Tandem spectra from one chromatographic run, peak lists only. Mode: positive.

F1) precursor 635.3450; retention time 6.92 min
strong (>30%): 381.120 591.319 635.346
medium (5-30%): 178.999 205.016 249.042 255.232 293.068 337.094 382.126 425.147 592.322 593.320 633.347

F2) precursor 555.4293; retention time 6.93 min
strong (>30%): 255.232
medium (5-30%): 256.236 537.400 538.403 555.429
weak (<5%): 89.060 133.086 177.112 257.238 331.173 539.408

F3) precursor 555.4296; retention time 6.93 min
strong (>30%): 255.232
medium (5-30%): 256.235 537.400 538.403 555.430
weak (<5%): 89.060 133.086 177.112 257.239 331.172

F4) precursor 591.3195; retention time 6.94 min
strong (>30%): 381.121 591.319
medium (5-30%): 179.001 205.015 249.042 255.231 293.067 337.095 382.126 589.324
weak (<5%): 223.026 339.097 379.130 548.297

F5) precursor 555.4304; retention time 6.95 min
strong (>30%): 255.232
medium (5-30%): 256.236 537.401 538.402 555.429
weak (<5%): 89.059 133.085 177.112 257.237 539.408

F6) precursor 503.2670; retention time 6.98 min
strong (>30%): 205.015 249.042 255.233 293.068 459.241 503.267
medium (5-30%): 179.000 223.028 247.045 250.046 251.044 457.246 460.246 501.338

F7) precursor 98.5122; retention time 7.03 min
strong (>30%): 87.004 96.009
medium (5-30%): 77.999 90.947 95.011 97.010
weak (<5%): 78.999 86.012 88.003

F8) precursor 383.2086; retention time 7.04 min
strong (>30%): 171.138 383.207
medium (5-30%): 127.113 179.000 207.016 223.103 226.893 245.108 249.043 267.122 293.070 295.063 339.185 381.119

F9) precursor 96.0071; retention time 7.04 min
strong (>30%): 87.005 96.010
medium (5-30%): 86.888 88.952 90.948 94.014

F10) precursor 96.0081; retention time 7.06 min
strong (>30%): 87.004 96.010
medium (5-30%): 85.003 90.950 92.001
weak (<5%): 88.954 89.939 93.001

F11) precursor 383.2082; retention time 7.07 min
strong (>30%): 171.139 383.209
medium (5-30%): 127.112 172.139 223.097 245.114 249.043 293.068 317.165 337.098
weak (<5%): 179.001 205.012 224.098 381.325

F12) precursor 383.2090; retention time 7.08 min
strong (>30%): 171.138 383.209
medium (5-30%): 127.111 172.142 205.015 245.108 249.043 293.067 320.155
weak (<5%): 143.107 223.097 267.117 337.093 381.116

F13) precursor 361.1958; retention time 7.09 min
strong (>30%): 171.138 361.194
medium (5-30%): 81.070 127.109 172.138 178.996 205.013 223.097 226.895 245.110 249.041 275.057 293.066 337.095

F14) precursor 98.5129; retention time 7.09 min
strong (>30%): 87.004 96.010
medium (5-30%): 77.998 88.005 90.946 95.012 97.010
weak (<5%): 74.956 77.879 86.007 86.971 88.959 89.001 89.935

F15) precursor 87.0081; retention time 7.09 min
strong (>30%): 87.004
medium (5-30%): 86.007

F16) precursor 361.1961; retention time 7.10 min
strong (>30%): 171.138 361.196
medium (5-30%): 127.114 172.141 205.016 245.112 249.043 275.058 293.070 359.377
weak (<5%): 147.043 299.143 326.830 337.094

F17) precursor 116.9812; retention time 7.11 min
strong (>30%): 74.937 92.947 94.943
medium (5-30%): 76.934 90.948 100.960 102.942 104.942 108.959 110.959 114.964
weak (<5%): 91.947 112.954

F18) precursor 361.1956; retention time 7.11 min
strong (>30%): 171.138 361.196
medium (5-30%): 127.112 160.045 172.141 178.998 205.014 223.098 245.112 246.112 249.041 293.068 298.143 319.084

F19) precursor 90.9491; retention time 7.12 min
strong (>30%): 87.004 88.004
medium (5-30%): 79.000 89.000 90.949

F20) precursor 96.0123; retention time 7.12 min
strong (>30%): 87.004 96.009
medium (5-30%): 86.006 88.953 93.003
weak (<5%): 74.951 82.954

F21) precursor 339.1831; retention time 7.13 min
strong (>30%): 171.137 339.184
medium (5-30%): 81.069 115.957 127.109 134.976 172.141 205.015 224.100 249.042 276.131 293.072 294.873 337.100

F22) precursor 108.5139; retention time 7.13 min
strong (>30%): 87.005 96.009
medium (5-30%): 86.007 95.012 99.947 104.017 105.015
weak (<5%): 77.998 92.098 92.948 97.010 98.016 99.011 106.023

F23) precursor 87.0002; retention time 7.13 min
strong (>30%): 86.008 87.006

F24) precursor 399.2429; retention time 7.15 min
strong (>30%): 115.958 133.970 151.982 356.996 366.999 377.003 378.002 399.238
medium (5-30%): 177.982 243.940 247.933 301.134 346.995 387.011

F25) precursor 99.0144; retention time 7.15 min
strong (>30%): 87.005 96.010
medium (5-30%): 90.948 97.009 99.013
weak (<5%): 77.996 82.997 85.941 87.031 88.008 88.953 89.965 91.002 95.921

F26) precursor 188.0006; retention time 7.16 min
strong (>30%): 119.974 164.985 187.999
medium (5-30%): 113.964 121.970 129.970 134.974 141.983 142.989 145.956 146.972 163.965 181.950 181.976

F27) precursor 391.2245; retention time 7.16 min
strong (>30%): 225.222 391.223
medium (5-30%): 85.099 156.998 165.036 226.894 227.086 248.040 269.251 278.854 294.084 327.162 337.093 378.002

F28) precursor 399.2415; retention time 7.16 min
strong (>30%): 115.960 133.972 151.980 367.000 377.005 378.001 399.238
medium (5-30%): 147.039 247.936 325.993 346.994 356.996 366.003 369.001

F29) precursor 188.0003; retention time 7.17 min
strong (>30%): 119.976 164.985 188.000
medium (5-30%): 113.964 118.968 121.970 128.972 131.973 134.974 157.990 163.965 173.986 181.953 181.975

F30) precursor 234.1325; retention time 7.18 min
strong (>30%): 164.985 188.000
medium (5-30%): 85.102 95.088 109.101 134.973 162.987 186.005 189.002
weak (<5%): 81.068 83.085 97.102 131.975 165.986

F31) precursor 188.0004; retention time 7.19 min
strong (>30%): 119.975 163.964 164.984 181.952 181.979 188.000
medium (5-30%): 90.947 113.959 116.965 118.967 131.973 141.982 145.953 182.975

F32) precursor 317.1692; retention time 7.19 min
strong (>30%): 171.137 272.855
medium (5-30%): 127.114 172.139 193.018 205.019 223.098 236.830 249.040 254.109 254.845 270.861 293.066 317.173

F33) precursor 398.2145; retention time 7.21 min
strong (>30%): 115.960 133.971 247.932 357.001 367.000 377.002 398.214
medium (5-30%): 205.014 249.040 255.231 295.982 337.093 346.995 378.006

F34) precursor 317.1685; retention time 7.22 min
strong (>30%): 171.137
medium (5-30%): 127.111 143.107 198.856 199.168 207.016 240.097 244.856 249.040 254.124 272.855 293.069 295.873 317.167

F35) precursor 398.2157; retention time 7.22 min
strong (>30%): 115.959 133.970 255.231 357.000 366.999 377.004 398.220
medium (5-30%): 151.979 247.935 335.995 368.004 376.007 378.008 387.008

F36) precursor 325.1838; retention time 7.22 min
strong (>30%): 224.899 280.887
medium (5-30%): 95.084 109.103 192.978 205.012 208.885 226.896 234.885 252.895 262.878 269.248 282.885 321.099

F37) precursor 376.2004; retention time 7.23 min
strong (>30%): 255.231 376.202
medium (5-30%): 204.068 208.887 211.205 227.201 249.041 256.238 309.172 313.136 332.175 337.093 346.968 355.189

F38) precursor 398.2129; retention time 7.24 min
strong (>30%): 115.959 133.969 255.238 356.996 367.001 377.002 377.995 398.210
medium (5-30%): 131.974 316.983 336.996 345.986 367.997 387.009

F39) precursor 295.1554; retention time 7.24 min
strong (>30%): 171.139 249.041
medium (5-30%): 85.093 131.975 135.116 166.948 171.991 179.004 223.028 237.037 238.920 254.051 272.843 293.070

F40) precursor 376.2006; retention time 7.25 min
strong (>30%): 255.232 376.200
medium (5-30%): 95.084 113.964 160.047 205.013 227.200 249.041 256.231 275.060 293.066 310.661 332.168 337.089

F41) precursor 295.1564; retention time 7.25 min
strong (>30%): 171.137 249.042
medium (5-30%): 172.143 173.024 200.213 205.018 207.020 218.097 227.040 232.030 250.034 252.998 293.016 293.069

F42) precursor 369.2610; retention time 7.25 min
strong (>30%): 369.260
medium (5-30%): 95.086 98.857 124.996 135.120 187.086 190.077 230.129 296.138 302.917 310.173 329.182 330.104 345.048

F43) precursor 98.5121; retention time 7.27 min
strong (>30%): 87.004 96.009
medium (5-30%): 90.948 97.011
weak (<5%): 77.999 82.997 86.007 86.965 86.983 87.049 88.004 88.952 95.012 96.937

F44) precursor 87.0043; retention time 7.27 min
strong (>30%): 87.004
medium (5-30%): 84.502

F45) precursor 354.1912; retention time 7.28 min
strong (>30%): 249.038 255.234 293.069 354.187
medium (5-30%): 135.112 160.045 182.060 205.016 206.008 211.212 287.159 288.161 313.297 331.305

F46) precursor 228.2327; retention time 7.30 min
strong (>30%): 119.977 228.230
medium (5-30%): 96.094 97.100 107.951 117.980 131.948 131.984 163.963 181.953 181.976 186.979 204.963 213.909

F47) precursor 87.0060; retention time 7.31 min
strong (>30%): 87.004
medium (5-30%): 80.932

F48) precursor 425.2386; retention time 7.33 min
strong (>30%): 227.200 425.236
medium (5-30%): 138.035 138.969 178.999 199.130 205.015 228.205 249.044 276.055 293.061 307.160 335.088 381.002

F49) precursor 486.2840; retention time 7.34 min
strong (>30%): 283.264 486.284
medium (5-30%): 147.037 205.015 239.238 249.041 284.268
weak (<5%): 138.035 160.045 179.001 204.074 207.015 235.092 484.772

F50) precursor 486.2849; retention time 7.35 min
strong (>30%): 283.263 486.285
medium (5-30%): 249.043 284.268
weak (<5%): 95.086 147.037 160.047 178.999 182.057 204.073 205.016 239.237 293.068 337.093

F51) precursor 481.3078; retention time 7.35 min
strong (>30%): 283.263 481.307
medium (5-30%): 89.060 133.086 177.110 284.268 478.297 478.801
weak (<5%): 81.069 95.086 205.015 221.138 239.241 479.331

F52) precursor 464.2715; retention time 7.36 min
strong (>30%): 283.263 464.271
medium (5-30%): 147.038 178.999 182.059 204.070 205.017 207.015 239.238 249.043 284.267 293.068 337.092 381.122

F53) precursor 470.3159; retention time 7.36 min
strong (>30%): 283.264
medium (5-30%): 85.101 89.061 133.086 239.233 284.265 467.274 470.310
weak (<5%): 81.069 83.086 160.045 177.112 249.043 467.771

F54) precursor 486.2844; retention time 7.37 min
strong (>30%): 283.263 486.285
medium (5-30%): 147.037 249.042 284.267
weak (<5%): 160.047 178.999 182.060 204.072 205.015 235.089 239.239 293.070 469.170

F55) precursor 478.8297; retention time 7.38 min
strong (>30%): 283.263
medium (5-30%): 89.061 239.239 284.266
weak (<5%): 87.046 95.080 133.085 177.110 240.116 249.041 250.044 277.093 453.253 477.208

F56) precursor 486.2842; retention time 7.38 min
strong (>30%): 283.263 486.285
medium (5-30%): 147.038 160.045 182.060 204.073 205.016 249.041 284.265 293.069 337.093 381.120
weak (<5%): 95.086 179.001

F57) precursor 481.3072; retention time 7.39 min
strong (>30%): 283.263 481.308
medium (5-30%): 249.044 284.271 478.303 478.804
weak (<5%): 87.045 89.060 178.998 248.032 275.059 319.084 337.091 425.149

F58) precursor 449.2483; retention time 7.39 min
strong (>30%): 283.262 284.266 449.247
medium (5-30%): 81.070 95.084 170.913 171.137 205.017 223.030 239.233 249.040 255.234 425.140 446.755

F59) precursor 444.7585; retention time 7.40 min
strong (>30%): 283.263 442.259 442.761
medium (5-30%): 147.038 160.047 182.059 204.073 205.016 239.237 249.042 284.267 293.068 337.095 381.121

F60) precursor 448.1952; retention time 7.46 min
strong (>30%): 448.196
medium (5-30%): 178.996 205.015 218.026 249.042 283.265 284.063 306.078 398.231
weak (<5%): 109.102 240.036 255.234 277.066 293.067

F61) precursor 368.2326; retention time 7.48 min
strong (>30%): 368.234
medium (5-30%): 139.053 174.072 196.088 233.070 249.120 251.079 277.096 283.264 284.264
weak (<5%): 207.054 240.116 249.050 324.326

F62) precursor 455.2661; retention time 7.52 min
strong (>30%): 309.280 455.267
medium (5-30%): 83.087 147.037 178.999 182.059 205.016 249.044 265.253 283.262 293.064 310.284 337.094 381.125

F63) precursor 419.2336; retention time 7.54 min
strong (>30%): 171.138 199.169 419.238
medium (5-30%): 172.140 178.998 200.177 205.013 249.041 293.068 310.175 319.088 337.094 353.199 381.120

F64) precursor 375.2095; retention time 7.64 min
strong (>30%): 171.141 199.169 375.211
medium (5-30%): 143.106 178.999 205.014 227.201 228.203 245.108 249.039 251.041 284.125 293.068 337.099

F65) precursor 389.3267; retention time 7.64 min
strong (>30%): 283.265
medium (5-30%): 284.266 309.272
weak (<5%): 81.069 89.060 97.102 133.083 205.017 211.043 236.066 247.236 275.056 293.067 387.219

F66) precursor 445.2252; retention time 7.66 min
strong (>30%): 178.999 347.189 399.219 417.233
medium (5-30%): 116.961 181.002 307.142 323.204 327.165 329.176 400.220 415.237 418.234 445.229

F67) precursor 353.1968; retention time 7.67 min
strong (>30%): 171.139 199.170 249.043 353.199
medium (5-30%): 200.174 205.017 209.015 237.116 276.133 293.069 319.085 331.301 337.093 339.099

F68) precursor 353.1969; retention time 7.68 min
strong (>30%): 143.105 171.139 179.000 199.169 227.200 249.045 293.068 353.196
medium (5-30%): 200.172 205.016 228.201 309.171 331.310 337.094

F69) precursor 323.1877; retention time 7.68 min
strong (>30%): 178.999 191.066 205.017 249.046 293.073 309.276 323.186
medium (5-30%): 83.087 95.087 97.100 160.047 207.022 231.034 295.069

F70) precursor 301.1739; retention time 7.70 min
strong (>30%): 169.050 205.017 249.040 293.066 301.174
medium (5-30%): 83.087 97.101 147.038 170.052 208.018 223.029 251.042 291.072 294.072

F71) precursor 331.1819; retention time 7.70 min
strong (>30%): 171.137 199.169
medium (5-30%): 127.113 133.972 178.999 191.063 205.018 226.893 249.042 266.870 268.131 275.056 283.261 293.067

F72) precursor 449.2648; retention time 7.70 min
strong (>30%): 297.279 449.265
medium (5-30%): 83.085 111.115 131.975 147.041 160.045 235.091 249.036 293.080 298.285 337.094 425.150 447.273

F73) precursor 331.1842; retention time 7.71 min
strong (>30%): 171.138 199.169 331.185
medium (5-30%): 127.108 172.141 200.179 205.014 249.042 254.120 268.136 282.885 286.883 293.067 295.067

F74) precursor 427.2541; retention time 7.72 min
strong (>30%): 297.278 427.256
medium (5-30%): 95.084 123.122 147.039 162.143 179.000 182.063 207.020 222.016 249.045 253.252 293.063 425.145

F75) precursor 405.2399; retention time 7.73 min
strong (>30%): 405.238
medium (5-30%): 95.084 109.101 179.003 182.058 205.015 249.041 251.037 253.252 297.278 381.118 403.179 403.689
weak (<5%): 207.009

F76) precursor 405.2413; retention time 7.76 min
strong (>30%): 297.281 405.238
medium (5-30%): 95.088 137.135 147.040 179.001 225.089 249.042 251.048 253.252 277.057 293.064 298.282 353.324

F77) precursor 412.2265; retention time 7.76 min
strong (>30%): 283.261 412.230
medium (5-30%): 147.038 175.044 178.999 205.016 235.033 249.041 284.267 293.067 302.174 309.279 337.091 381.119

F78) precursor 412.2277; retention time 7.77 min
strong (>30%): 283.260 412.231
medium (5-30%): 164.981 179.000 181.001 205.014 207.025 249.040 277.064 284.264 293.068 301.132 381.115 410.232

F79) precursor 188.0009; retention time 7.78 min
strong (>30%): 119.975 164.986 188.001
medium (5-30%): 113.961 116.962 134.974 141.959 146.970 157.992 163.941 163.965 166.995 175.979 181.952

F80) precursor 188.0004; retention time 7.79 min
strong (>30%): 164.983 187.998
medium (5-30%): 113.962 114.970 116.962 119.972 134.972 163.939 163.964 182.994
weak (<5%): 121.966 128.949 132.970 157.994

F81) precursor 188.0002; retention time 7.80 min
strong (>30%): 164.985 188.001
medium (5-30%): 113.965 116.962 119.976 128.832 129.970 131.972 133.974 134.973 145.954 146.972 157.994 181.952

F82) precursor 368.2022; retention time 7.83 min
strong (>30%): 283.264 368.202
medium (5-30%): 147.040 160.989 196.054 205.012 249.040 275.058 284.265 293.073 301.174 324.678 337.094 345.206

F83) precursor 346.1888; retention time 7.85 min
strong (>30%): 283.263 346.188
medium (5-30%): 95.087 138.033 179.003 205.017 223.026 227.072 231.035 249.043 265.253 293.069 295.069 337.097

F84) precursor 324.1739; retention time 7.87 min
strong (>30%): 205.057 249.042 283.265 293.067
medium (5-30%): 82.073 134.976 179.002 204.057 205.014 207.019 294.068 295.080 310.129 319.082

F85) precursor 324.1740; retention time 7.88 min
strong (>30%): 205.062 283.264 324.175
medium (5-30%): 85.100 133.971 147.039 169.054 205.015 207.015 233.043 249.048 250.049 285.269 293.070

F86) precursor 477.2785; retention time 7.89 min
strong (>30%): 477.280
medium (5-30%): 171.139 227.202 249.043
weak (<5%): 147.039 172.143 199.171 205.015 275.058 283.268 293.069 311.291 319.082 337.094

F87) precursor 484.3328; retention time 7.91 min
strong (>30%): 311.295
medium (5-30%): 89.059 312.298
weak (<5%): 85.101 95.087 97.101 109.102 111.116 133.086 177.112 205.014 223.026 267.267 293.066

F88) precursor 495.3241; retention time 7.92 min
strong (>30%): 311.294 495.324
medium (5-30%): 89.060 133.086 177.111 205.017 312.301
weak (<5%): 95.085 134.090 249.043 313.305 492.323 492.818 493.315

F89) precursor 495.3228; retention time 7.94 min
strong (>30%): 311.295 495.324
medium (5-30%): 89.060 312.299
weak (<5%): 133.086 177.008 177.113 178.999 205.016 247.051 249.043 492.323 492.811 493.324

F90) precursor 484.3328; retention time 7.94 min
strong (>30%): 311.294
medium (5-30%): 89.061 95.086 133.085 205.017 312.299 481.282 481.785
weak (<5%): 85.101 249.044 249.254 466.236 482.299 482.356

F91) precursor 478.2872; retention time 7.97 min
strong (>30%): 311.295 478.287
medium (5-30%): 147.039 160.046 204.072 205.017 249.042 312.300
weak (<5%): 109.101 179.001 182.059 267.269 337.093 469.172

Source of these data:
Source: Homo sapiens
Acquired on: maXis
Study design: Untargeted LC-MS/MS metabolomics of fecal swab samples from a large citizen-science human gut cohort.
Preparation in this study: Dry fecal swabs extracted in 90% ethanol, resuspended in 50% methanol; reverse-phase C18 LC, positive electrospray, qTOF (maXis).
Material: feces
Extract: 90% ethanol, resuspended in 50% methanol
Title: AmericanGut3K dataset
Tags: Fecal
MassIVE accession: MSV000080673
